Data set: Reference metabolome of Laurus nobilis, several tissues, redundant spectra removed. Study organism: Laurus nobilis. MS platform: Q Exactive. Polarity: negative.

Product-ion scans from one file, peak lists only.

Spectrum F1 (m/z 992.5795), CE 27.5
Product m/z | int
76.9362 | 0.78
118.0093 | 0.73
177.8697 | 0.97
200.1591 | 0.91
396.8687 | 1.00

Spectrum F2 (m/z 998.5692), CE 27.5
Product m/z | int
70.0471 | 1.00
157.9884 | 0.27
221.8535 | 0.31
309.6871 | 0.30

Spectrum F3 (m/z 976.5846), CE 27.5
Product m/z | int
71.1040 | 1.00
317.3113 | 0.57
460.0609 | 0.53
967.5156 | 0.77

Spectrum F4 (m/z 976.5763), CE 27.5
Product m/z | int
78.9591 | 0.25
140.0119 | 0.06
196.0380 | 0.10
279.2328 | 1.00
280.2362 | 0.06
476.2783 | 0.90
477.2817 | 0.09

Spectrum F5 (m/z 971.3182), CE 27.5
Product m/z | int
151.0038 | 0.09
178.9984 | 0.05
227.0345 | 0.04
243.0308 | 0.06
255.0297 | 0.16
271.0247 | 0.27
300.0277 | 0.58
301.0348 | 0.46
302.0386 | 0.05
447.0933 | 1.00
448.0963 | 0.13
449.0981 | 0.04

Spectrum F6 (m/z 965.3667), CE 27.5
Product m/z | int
125.0245 | 0.06
255.0299 | 0.38
283.0250 | 0.28
284.0316 | 0.06
297.0399 | 0.06
298.0481 | 0.11
299.0552 | 0.07
446.0856 | 0.19
461.1091 | 1.00
462.1126 | 0.09

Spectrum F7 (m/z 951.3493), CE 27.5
Product m/z | int
151.0037 | 0.09
178.9985 | 0.04
243.0301 | 0.05
255.0300 | 0.15
271.0248 | 0.26
300.0276 | 0.56
301.0350 | 0.41
302.0379 | 0.03
447.0932 | 1.00
448.0969 | 0.11

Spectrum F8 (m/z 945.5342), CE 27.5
Product m/z | int
78.9591 | 0.60
96.9697 | 0.06
152.9959 | 1.00
171.0060 | 0.03
431.2201 | 0.35
432.2238 | 0.04

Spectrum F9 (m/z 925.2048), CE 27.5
Product m/z | int
151.0038 | 0.09
178.9987 | 0.05
243.0299 | 0.06
255.0298 | 0.14
271.0248 | 0.30
300.0275 | 0.58
301.0351 | 0.43
314.0439 | 0.04
447.0934 | 1.00
448.0963 | 0.12
477.1032 | 0.08

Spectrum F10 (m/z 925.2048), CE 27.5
Product m/z | int
227.0350 | 0.31
243.0299 | 0.14
255.0300 | 0.40
256.0359 | 0.06
257.0455 | 0.05
271.0247 | 0.12
284.0328 | 0.46
285.0401 | 0.23
286.0460 | 0.03
299.0205 | 0.03
314.0434 | 0.24
315.0493 | 0.05
447.0935 | 1.00
448.0967 | 0.11
477.1041 | 0.59
478.1081 | 0.06

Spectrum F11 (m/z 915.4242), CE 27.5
Product m/z | int
151.0036 | 0.04
226.0274 | 0.04
243.0297 | 0.08
254.0222 | 0.04
255.0298 | 0.05
271.0246 | 0.42
272.0293 | 0.04
300.0273 | 0.50
301.0339 | 0.12
463.0880 | 1.00
464.0907 | 0.11

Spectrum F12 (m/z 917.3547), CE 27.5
Product m/z | int
96.9601 | 0.15
233.0852 | 1.00
234.0883 | 0.05

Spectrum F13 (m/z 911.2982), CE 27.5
Product m/z | int
227.0349 | 0.33
255.0298 | 0.45
256.0357 | 0.06
284.0326 | 0.51
285.0384 | 0.10
417.0828 | 1.00
418.0860 | 0.10

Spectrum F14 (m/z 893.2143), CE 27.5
Product m/z | int
227.0349 | 0.34
229.0504 | 0.05
243.0296 | 0.21
255.0298 | 0.50
256.0354 | 0.06
257.0451 | 0.08
271.0246 | 0.21
284.0325 | 0.51
285.0401 | 0.67
286.0457 | 0.09
299.0194 | 0.08
300.0272 | 0.08
314.0432 | 0.38
315.0504 | 0.23
431.0980 | 1.00
432.1014 | 0.13
461.1088 | 0.87
462.1128 | 0.12

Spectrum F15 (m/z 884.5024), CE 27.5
Product m/z | int
61.9883 | 1.00

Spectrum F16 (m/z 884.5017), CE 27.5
Product m/z | int
61.9883 | 1.00

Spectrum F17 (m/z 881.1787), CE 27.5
Product m/z | int
151.0039 | 0.05
227.0347 | 0.04
243.0294 | 0.06
255.0299 | 0.20
271.0248 | 0.38
272.0291 | 0.04
284.0330 | 0.03
300.0276 | 0.88
301.0338 | 0.23
433.0775 | 1.00
434.0811 | 0.12
447.0924 | 0.07

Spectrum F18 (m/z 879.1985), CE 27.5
Product m/z | int
151.0037 | 0.06
225.1132 | 0.04
227.0353 | 0.16
243.0293 | 0.16
255.0297 | 0.28
257.0453 | 0.04
271.0247 | 0.22
284.0323 | 0.23
285.0399 | 0.32
299.0195 | 0.05
300.0275 | 0.30
301.0352 | 0.25
314.0433 | 0.28
315.0492 | 0.10
431.0981 | 0.39
432.1037 | 0.06
447.0931 | 1.00
448.0976 | 0.12

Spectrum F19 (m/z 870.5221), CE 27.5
Product m/z | int
61.9883 | 1.00

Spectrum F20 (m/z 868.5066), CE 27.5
Product m/z | int
61.9883 | 1.00

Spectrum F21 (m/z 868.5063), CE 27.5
Product m/z | int
61.9883 | 1.00

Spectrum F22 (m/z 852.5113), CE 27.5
Product m/z | int
61.9883 | 1.00

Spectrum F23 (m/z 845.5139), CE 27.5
Product m/z | int
61.9883 | 1.00
782.5188 | 0.05

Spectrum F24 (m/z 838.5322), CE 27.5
Product m/z | int
61.9883 | 1.00

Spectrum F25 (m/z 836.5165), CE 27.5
Product m/z | int
61.9883 | 1.00

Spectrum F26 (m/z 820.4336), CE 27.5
Product m/z | int
61.9883 | 1.00

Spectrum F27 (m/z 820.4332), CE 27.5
Product m/z | int
61.9883 | 1.00
197.1183 | 0.04
253.0931 | 0.04
293.2123 | 0.13
309.2070 | 0.06

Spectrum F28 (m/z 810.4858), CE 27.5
Product m/z | int
61.9883 | 1.00

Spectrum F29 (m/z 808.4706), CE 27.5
Product m/z | int
61.9884 | 1.00

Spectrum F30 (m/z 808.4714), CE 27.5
Product m/z | int
61.9884 | 1.00
